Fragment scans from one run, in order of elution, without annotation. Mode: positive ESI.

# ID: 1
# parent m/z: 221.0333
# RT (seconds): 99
#M/Z,Height
84.956,55
122.058,999
123.060,62
123.992,41
130.058,71
134.912,57
156.011,46
176.085,52
202.972,48
203.017,50
203.121,55
206.110,46
211.046,52
221.036,178

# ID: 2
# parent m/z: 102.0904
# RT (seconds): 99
#M/Z,Height
83.067,194
84.962,140
100.078,380
102.089,999

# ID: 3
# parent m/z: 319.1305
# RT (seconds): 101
#M/Z,Height
86.096,135
117.044,59
143.116,62
157.134,88
158.023,47
171.153,76
188.057,47
201.117,57
203.103,53
223.195,51
245.911,55
259.121,47
263.048,51
265.009,55
265.934,68
275.979,64
317.025,68
319.134,999

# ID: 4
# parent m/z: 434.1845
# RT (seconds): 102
#M/Z,Height
84.081,101
112.111,58
126.084,56
127.090,61
155.117,58
167.022,89
169.108,99
170.130,71
245.071,63
249.066,68
336.085,61
372.005,76
375.695,61
377.160,58
398.222,74
416.125,96
417.176,74
434.188,999

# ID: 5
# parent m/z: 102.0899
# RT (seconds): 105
#M/Z,Height
84.960,83
100.072,342
102.092,999

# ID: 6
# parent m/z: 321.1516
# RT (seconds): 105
#M/Z,Height
120.071,73
130.076,73
157.099,75
164.146,70
195.109,75
201.129,78
204.028,70
211.073,63
221.027,78
233.148,63
248.102,95
257.970,148
278.047,68
281.006,80
302.096,123
316.973,63
319.137,999
321.155,426

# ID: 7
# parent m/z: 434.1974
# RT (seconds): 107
#M/Z,Height
127.085,195
128.051,252
140.066,260
169.094,999
173.052,171
191.058,276
201.063,252
201.127,203
240.116,171
241.068,171
267.185,333
271.152,268
284.213,284
323.092,195
323.154,179
332.134,171
363.106,260
375.163,228

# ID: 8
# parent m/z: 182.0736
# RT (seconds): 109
#M/Z,Height
75.022,74
83.058,63
111.967,66
122.056,159
122.084,74
123.092,49
130.041,63
135.056,66
141.956,74
149.985,96
153.137,66
159.970,123
165.103,82
165.142,80
170.964,55
182.077,999

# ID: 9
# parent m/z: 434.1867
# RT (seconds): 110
#M/Z,Height
112.112,63
126.098,65
127.087,79
144.011,67
149.999,55
151.086,89
152.070,53
169.098,92
186.096,53
201.068,128
236.027,56
245.100,80
302.131,55
323.156,61
324.135,53
386.236,53
392.184,108
434.191,999

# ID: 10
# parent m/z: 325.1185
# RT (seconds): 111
#M/Z,Height
92.057,82
112.991,61
139.085,56
150.985,56
165.091,73
174.051,999
175.056,125
192.061,65
217.011,54
222.007,54
229.157,150
230.027,59
247.079,100
266.135,71
284.133,82
289.075,63
300.006,71
309.094,82

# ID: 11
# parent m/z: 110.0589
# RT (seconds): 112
#M/Z,Height
79.018,111
87.006,86
93.032,105
110.060,999

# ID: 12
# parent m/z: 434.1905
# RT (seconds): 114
#M/Z,Height
127.087,24
159.052,33
169.096,129
181.133,32
201.070,65
202.070,25
203.078,24
218.092,27
230.130,30
260.156,24
272.145,24
289.167,34
306.129,33
323.160,83
374.166,34
392.181,41
432.202,34
434.190,999

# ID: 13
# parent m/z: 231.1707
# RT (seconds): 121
#M/Z,Height
84.080,160
85.064,59
101.108,33
129.034,24
129.103,162
130.085,204
147.112,173
168.138,47
175.120,22
184.149,21
185.091,85
202.157,23
204.125,21
213.123,29
213.160,112
214.141,39
229.153,33
231.172,999

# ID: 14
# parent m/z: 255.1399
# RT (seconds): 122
#M/Z,Height
109.038,37
125.070,47
127.040,44
145.016,74
150.093,45
151.085,45
155.080,59
157.082,206
163.027,36
167.117,132
192.112,79
193.133,53
195.113,783
196.117,105
211.146,137
237.127,44
238.119,999
239.124,134

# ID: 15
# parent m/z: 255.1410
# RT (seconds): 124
#M/Z,Height
125.069,86
137.073,34
145.019,78
153.099,31
154.075,39
157.086,31
163.029,81
167.117,148
181.038,85
193.130,39
195.113,736
196.114,132
210.123,39
211.145,134
212.143,33
238.118,999
239.122,166
244.086,40

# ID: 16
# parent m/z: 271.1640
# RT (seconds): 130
#M/Z,Height
89.034,34
116.069,41
140.067,28
142.085,47
143.073,26
156.075,25
173.092,39
186.077,71
186.118,30
192.935,31
206.110,35
209.163,49
226.190,65
250.119,27
253.146,29
254.137,199
255.146,33
271.165,999

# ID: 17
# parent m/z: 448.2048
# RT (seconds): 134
#M/Z,Height
126.054,39
127.083,42
136.075,31
169.098,31
183.111,29
188.071,72
205.096,30
215.086,46
218.098,38
246.175,30
249.070,33
289.164,29
323.166,64
392.180,83
430.190,49
433.187,30
446.239,44
448.205,999

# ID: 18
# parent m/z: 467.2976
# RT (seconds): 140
#M/Z,Height
116.071,163
229.154,999
230.155,180
231.172,82

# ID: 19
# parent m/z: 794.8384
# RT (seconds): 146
#M/Z,Height
126.054,113
166.865,126
246.101,113
271.077,126
278.114,113
281.987,103
283.924,113
294.938,97
390.030,120
452.920,91
535.757,129
569.769,107
647.318,113
652.787,327
730.885,301
731.888,116
751.403,100
794.841,999

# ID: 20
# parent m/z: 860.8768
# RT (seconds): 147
#M/Z,Height
166.867,110
282.141,112
425.863,99
436.821,99
456.924,102
528.875,212
532.051,105
554.875,99
636.342,99
645.743,110
652.794,408
655.345,141
655.840,97
664.336,175
731.887,115
775.867,139
794.840,999
795.338,337

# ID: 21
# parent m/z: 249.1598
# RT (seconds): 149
#M/Z,Height
85.063,29
86.095,72
114.055,51
154.131,27
161.108,50
165.137,34
174.089,28
184.117,26
188.123,35
189.137,66
190.150,30
204.108,31
205.138,51
207.084,41
213.130,33
219.102,55
233.176,30
249.160,999

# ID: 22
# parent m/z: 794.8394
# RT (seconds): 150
#M/Z,Height
143.069,109
166.869,54
185.089,84
221.096,74
398.986,57
485.930,58
528.879,94
529.877,58
540.843,67
551.718,65
635.868,57
652.797,69
656.780,70
705.374,55
730.887,84
731.387,99
731.885,98
794.836,999

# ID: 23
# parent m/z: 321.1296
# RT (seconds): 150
#M/Z,Height
107.052,30
145.016,43
181.098,88
189.123,54
215.144,36
219.143,31
261.128,54
309.796,30
319.076,37
319.136,999
319.190,32
321.132,568

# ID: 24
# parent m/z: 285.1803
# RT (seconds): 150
#M/Z,Height
89.059,999
90.062,89
107.069,32
127.085,39
133.085,777
134.089,122
177.111,217
178.112,68
195.124,39
239.151,45
240.154,50
283.175,358
285.182,60

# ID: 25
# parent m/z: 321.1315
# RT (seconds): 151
#M/Z,Height
261.129,69
319.136,999
321.135,127

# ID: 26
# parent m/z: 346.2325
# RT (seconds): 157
#M/Z,Height
89.059,409
133.085,453
134.088,32
177.111,178
221.139,50
283.174,38
327.201,999
328.205,289
329.206,53
344.228,54

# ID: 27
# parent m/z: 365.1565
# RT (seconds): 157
#M/Z,Height
110.071,32
116.072,34
120.080,34
126.096,27
136.077,54
158.115,28
182.082,84
184.092,31
234.121,24
246.136,25
251.153,54
271.094,30
305.157,48
306.156,24
327.196,33
346.129,28
363.162,310
365.156,999

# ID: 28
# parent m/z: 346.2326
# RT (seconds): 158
#M/Z,Height
89.059,432
133.085,400
134.089,41
177.111,172
221.138,50
283.175,35
327.201,999
328.204,288
329.206,44
344.228,63

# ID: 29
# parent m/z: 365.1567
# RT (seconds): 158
#M/Z,Height
223.156,36
305.158,93
363.161,999
365.158,407

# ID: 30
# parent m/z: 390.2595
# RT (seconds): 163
#M/Z,Height
89.059,402
133.085,427
177.112,188
221.137,43
283.174,31
327.201,39
371.228,999
372.231,211
373.232,44
388.254,151

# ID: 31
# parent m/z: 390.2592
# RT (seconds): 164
#M/Z,Height
89.059,347
133.085,355
177.112,184
221.139,51
283.175,31
327.203,38
371.228,999
372.230,224
373.231,46
388.254,166

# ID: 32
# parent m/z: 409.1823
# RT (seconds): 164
#M/Z,Height
86.097,33
103.121,33
266.188,51
349.185,207
350.188,32
407.188,999
409.187,650

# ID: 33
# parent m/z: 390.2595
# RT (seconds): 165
#M/Z,Height
89.059,386
133.085,392
134.088,38
177.111,207
221.138,63
283.176,35
371.228,999
372.230,258
373.233,40
388.254,190

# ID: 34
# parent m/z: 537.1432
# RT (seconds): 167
#M/Z,Height
161.026,50
205.017,237
206.019,44
223.028,633
224.031,63
241.039,585
242.041,43
259.049,31
371.080,999
372.082,188
373.080,36
389.092,196

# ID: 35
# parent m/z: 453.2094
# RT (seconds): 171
#M/Z,Height
147.117,32
181.096,44
328.138,45
393.208,132
451.109,36
451.214,999
453.210,526

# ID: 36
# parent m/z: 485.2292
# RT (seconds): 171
#M/Z,Height
126.052,57
138.091,150
180.101,258
181.108,115
182.115,76
219.116,55
295.159,137
307.199,67
317.183,50
350.194,73
363.200,68
389.140,92
423.226,999
424.230,426
425.226,86
465.207,55
483.241,107
485.225,216

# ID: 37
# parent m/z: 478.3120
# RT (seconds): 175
#M/Z,Height
89.059,322
133.085,389
177.112,218
221.138,76
265.164,44
371.227,31
415.255,33
459.280,999
460.284,234
461.285,44
476.307,562

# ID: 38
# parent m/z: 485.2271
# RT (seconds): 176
#M/Z,Height
180.100,53
181.109,42
295.155,54
363.209,36
423.226,357
424.230,98
439.228,38
467.219,161
468.216,63
482.265,999
483.267,325
485.226,77

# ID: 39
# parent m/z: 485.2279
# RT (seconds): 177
#M/Z,Height
180.103,171
181.105,60
182.117,85
244.137,50
295.153,62
350.200,83
363.205,114
408.211,49
423.229,545
424.234,173
439.221,37
440.227,34
467.217,270
468.221,82
482.197,43
482.266,999
483.266,259
485.228,161

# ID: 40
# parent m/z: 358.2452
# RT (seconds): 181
#M/Z,Height
112.088,32
115.084,48
124.075,33
132.097,32
138.093,35
158.093,84
170.075,38
200.128,63
224.138,51
241.166,38
242.153,39
245.163,76
257.156,73
259.134,37
259.178,239
299.208,38
356.209,49
358.245,999

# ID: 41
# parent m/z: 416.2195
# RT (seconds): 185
#M/Z,Height
200.073,55
200.124,99
201.130,59
213.099,91
223.143,59
227.117,109
255.112,302
256.095,89
256.114,58
273.123,999
274.128,204
275.140,97
277.118,117
396.197,54
414.165,69
414.210,108
414.234,123
416.218,633

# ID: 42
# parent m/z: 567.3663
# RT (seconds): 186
#M/Z,Height
87.043,43
89.059,534
133.085,541
134.088,43
177.112,248
221.138,70
265.165,47
309.191,32
547.332,787
548.335,324
549.338,74
564.360,999
565.362,470

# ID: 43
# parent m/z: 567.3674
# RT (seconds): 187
#M/Z,Height
89.059,510
90.063,31
131.070,31
133.085,492
134.089,44
177.112,248
221.138,50
547.333,758
548.336,297
549.340,56
564.360,999
565.362,483

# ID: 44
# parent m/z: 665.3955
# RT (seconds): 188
#M/Z,Height
89.058,447
133.085,539
145.084,73
177.112,157
189.113,140
213.118,51
221.139,146
233.143,80
265.163,47
277.166,135
283.174,99
312.164,54
315.185,50
329.152,72
662.261,46
662.350,60
663.394,49
665.400,999

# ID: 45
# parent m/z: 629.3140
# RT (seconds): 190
#M/Z,Height
133.085,37
161.067,17
263.048,15
268.154,14
396.225,16
416.227,14
467.238,15
479.172,15
491.077,16
491.179,17
498.270,18
523.306,16
565.225,15
626.029,18
626.340,15
627.255,18
627.309,41
629.314,999

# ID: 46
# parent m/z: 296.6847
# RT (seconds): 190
#M/Z,Height
80.053,189
89.059,901
100.074,70
102.067,264
124.080,223
133.085,999
139.044,51
150.058,155
155.098,177
159.042,62
165.137,61
177.113,338
199.124,180
250.144,57
252.104,51
295.108,89
295.143,82
295.176,75

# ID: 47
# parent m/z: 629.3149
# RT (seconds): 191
#M/Z,Height
133.088,37
181.024,70
215.143,31
261.136,35
491.071,61
569.316,196
570.323,46
609.187,31
626.285,37
627.218,64
627.321,999
629.318,990

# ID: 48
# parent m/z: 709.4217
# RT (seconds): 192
#M/Z,Height
87.042,49
89.059,490
101.057,50
133.086,501
145.089,74
177.112,225
178.121,68
221.139,111
233.136,115
239.152,103
277.167,67
283.181,65
295.177,59
321.188,93
329.144,48
515.305,50
621.371,51
709.425,999

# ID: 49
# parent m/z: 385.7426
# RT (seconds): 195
#M/Z,Height
87.042,122
89.059,999
101.059,251
124.079,91
133.085,844
145.085,164
177.111,327
192.117,81
195.125,58
233.138,67
236.145,125
283.172,96
327.194,81
333.984,61
371.234,111
377.227,141
383.233,66
384.241,80

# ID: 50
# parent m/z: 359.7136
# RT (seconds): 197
#M/Z,Height
87.042,77
89.059,999
102.068,104
133.085,494
134.090,106
144.077,348
155.100,116
166.089,538
177.110,235
188.103,262
199.128,105
210.116,256
340.209,142
340.712,98
341.211,82
351.199,219
351.702,99
352.210,80

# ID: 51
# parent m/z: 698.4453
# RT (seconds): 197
#M/Z,Height
89.059,320
133.085,380
177.112,130
221.137,33
679.411,242
680.414,74
696.438,999
698.446,89

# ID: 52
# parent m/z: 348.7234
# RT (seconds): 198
#M/Z,Height
80.055,93
89.059,999
90.063,82
102.067,126
111.071,43
124.080,93
131.066,55
133.085,608
144.077,69
146.092,120
155.099,215
177.111,427
178.115,53
199.128,54
221.136,134
227.207,54
243.153,62
265.161,45

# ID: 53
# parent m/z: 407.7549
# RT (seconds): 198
#M/Z,Height
87.041,65
89.059,999
101.058,70
133.085,739
145.084,113
177.112,273
214.131,98
221.138,100
233.137,63
258.158,81
265.165,62
277.112,53
283.176,64
371.225,121
399.242,212
399.742,155
405.286,104
406.234,76

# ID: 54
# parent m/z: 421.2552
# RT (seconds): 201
#M/Z,Height
87.042,55
89.059,999
90.062,91
101.058,175
124.110,106
133.085,850
145.085,82
161.100,51
177.112,447
183.111,73
189.113,102
195.121,71
277.160,69
283.175,103
295.166,82
327.197,123
387.197,87
419.236,81

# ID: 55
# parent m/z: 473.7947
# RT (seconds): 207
#M/Z,Height
89.059,546
101.058,48
133.085,477
134.086,42
140.106,999
141.110,69
145.088,52
177.112,219
189.110,75
221.137,53
373.145,69
391.164,677
392.164,236
393.160,266
394.168,66
465.281,145
465.786,48
471.286,48

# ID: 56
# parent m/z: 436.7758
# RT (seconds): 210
#M/Z,Height
80.053,69
87.043,85
89.058,957
102.066,64
133.085,999
146.093,76
155.099,193
166.092,76
168.104,64
177.112,437
188.103,82
199.125,281
221.139,266
243.153,148
265.164,68
353.218,83
428.261,122
428.765,82

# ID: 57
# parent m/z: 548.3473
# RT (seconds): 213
#M/Z,Height
89.058,780
101.059,129
133.085,981
134.090,143
145.084,159
177.112,501
221.137,122
239.149,99
265.166,89
531.322,583
531.819,397
532.325,112
539.832,999
540.335,515
540.837,96
542.311,256
542.806,145
548.342,212

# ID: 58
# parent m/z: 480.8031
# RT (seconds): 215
#M/Z,Height
87.042,89
89.059,999
124.077,141
133.085,948
155.099,242
166.085,90
177.111,796
183.113,484
184.135,96
188.104,90
199.124,252
221.139,456
243.154,115
265.168,153
434.171,192
472.295,114
472.795,94
480.805,116

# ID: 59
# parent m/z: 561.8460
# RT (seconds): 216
#M/Z,Height
87.043,143
89.058,999
133.085,801
177.110,313
192.120,89
233.138,84
260.152,99
353.193,82
354.721,88
371.228,158
437.239,99
499.282,82
503.309,126
553.332,458
553.839,272
560.191,89
560.232,110
561.845,207

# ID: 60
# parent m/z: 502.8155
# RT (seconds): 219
#M/Z,Height
87.042,89
89.059,999
103.037,62
117.090,62
133.085,892
134.087,115
144.072,74
146.089,62
155.099,124
177.112,529
188.104,86
199.128,163
221.141,268
243.155,209
265.165,155
353.220,69
494.306,103
500.305,77

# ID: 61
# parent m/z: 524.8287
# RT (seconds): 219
#M/Z,Height
87.044,152
89.058,834
102.067,177
124.082,118
131.070,142
133.085,999
144.076,93
155.100,110
166.093,79
177.112,667
199.125,214
210.119,80
221.139,359
243.154,147
265.166,144
516.312,90
523.275,84
524.834,114

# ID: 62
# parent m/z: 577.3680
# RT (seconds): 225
#M/Z,Height
89.058,682
102.067,204
133.086,999
166.091,190
177.112,460
180.101,128
221.136,262
229.230,119
254.139,137
265.166,200
546.835,156
560.334,163
560.840,152
568.855,974
569.357,603
569.858,289
571.336,430
577.372,542

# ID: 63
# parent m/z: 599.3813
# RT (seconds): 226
#M/Z,Height
87.042,115
89.059,761
117.089,96
124.080,95
133.085,959
134.088,82
144.078,98
177.112,374
188.101,98
221.141,142
254.141,82
582.358,210
590.871,745
591.370,415
591.873,220
593.342,319
593.856,113
599.381,999

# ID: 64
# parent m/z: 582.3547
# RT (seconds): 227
#M/Z,Height
87.043,109
89.058,639
102.066,86
124.081,162
133.085,999
146.093,201
155.101,189
177.112,651
180.103,126
199.126,233
221.141,380
243.150,122
265.163,80
371.227,74
579.319,69
579.349,90
579.840,96
580.310,68

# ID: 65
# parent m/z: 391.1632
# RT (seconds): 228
#M/Z,Height
140.107,999
141.111,62
178.085,55
220.097,55
227.107,37
234.062,44
252.177,42
266.100,67
271.115,36
279.230,40
293.689,37
319.143,45
331.139,35
341.064,41
373.154,185
373.286,40
374.151,83
391.163,962

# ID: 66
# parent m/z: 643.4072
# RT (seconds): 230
#M/Z,Height
89.058,370
133.084,530
166.090,87
177.111,267
221.137,78
254.143,75
265.165,99
295.691,70
397.236,58
626.376,87
634.891,708
635.398,413
635.897,134
637.367,168
637.880,83
638.380,69
641.320,58
643.409,999

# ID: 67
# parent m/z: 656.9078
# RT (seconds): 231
#M/Z,Height
87.042,126
89.059,909
117.092,100
133.084,999
134.088,117
155.097,128
166.087,138
177.111,680
199.125,139
221.138,201
230.153,135
232.127,132
265.166,148
295.700,115
296.189,99
317.706,221
353.215,107
656.908,416

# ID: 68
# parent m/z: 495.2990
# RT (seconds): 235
#M/Z,Height
89.059,187
124.078,31
133.087,206
144.077,58
166.092,43
177.109,115
188.103,92
199.125,52
210.116,40
221.137,79
396.327,505
397.329,142
414.337,999
415.342,305
416.345,51
495.297,216

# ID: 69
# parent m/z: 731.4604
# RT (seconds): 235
#M/Z,Height
89.059,552
102.071,76
117.090,88
131.071,115
133.085,298
134.089,67
177.110,292
210.112,119
219.131,64
243.157,73
273.121,65
282.191,69
722.943,171
723.449,218
723.950,88
725.414,103
725.938,73
731.460,999

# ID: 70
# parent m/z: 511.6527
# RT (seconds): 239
#M/Z,Height
80.053,218
89.058,999
102.067,119
124.080,324
126.090,182
133.085,849
144.079,81
146.091,118
155.100,267
164.106,92
166.088,252
168.111,127
177.112,606
199.124,361
210.112,139
221.141,303
265.162,164
327.211,81

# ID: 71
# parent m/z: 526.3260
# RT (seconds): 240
#M/Z,Height
80.054,166
87.042,170
89.059,738
102.066,278
131.070,105
133.085,999
144.077,134
146.094,215
155.099,307
166.089,139
177.112,739
188.103,151
199.126,173
210.115,132
221.139,469
243.146,102
254.141,120
265.165,201

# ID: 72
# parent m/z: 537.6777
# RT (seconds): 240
#M/Z,Height
80.055,194
89.058,962
90.064,177
102.067,197
117.091,163
124.078,250
131.069,216
133.086,999
134.088,155
144.075,167
166.091,281
177.112,810
188.101,170
210.113,188
221.137,402
243.151,285
265.140,158
265.163,227

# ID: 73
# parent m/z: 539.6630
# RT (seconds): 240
#M/Z,Height
89.059,999
102.067,183
124.081,122
133.085,850
144.075,318
155.099,155
166.091,373
177.114,695
188.101,140
199.124,284
210.117,302
221.138,400
232.129,239
243.153,158
265.162,214
309.188,122
531.995,125
535.643,130

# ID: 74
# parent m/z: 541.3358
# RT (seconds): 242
#M/Z,Height
87.042,162
89.059,815
102.067,193
117.091,172
124.079,145
133.085,999
134.091,101
144.077,98
146.090,107
155.098,331
168.106,80
177.112,679
199.129,223
210.111,101
221.139,197
241.822,75
256.825,95
538.969,76

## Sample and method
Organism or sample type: Homo sapiens
Instrument: maXis
Study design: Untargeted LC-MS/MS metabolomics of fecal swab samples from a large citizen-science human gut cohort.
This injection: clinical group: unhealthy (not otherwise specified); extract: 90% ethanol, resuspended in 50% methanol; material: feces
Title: AmericanGut3K dataset
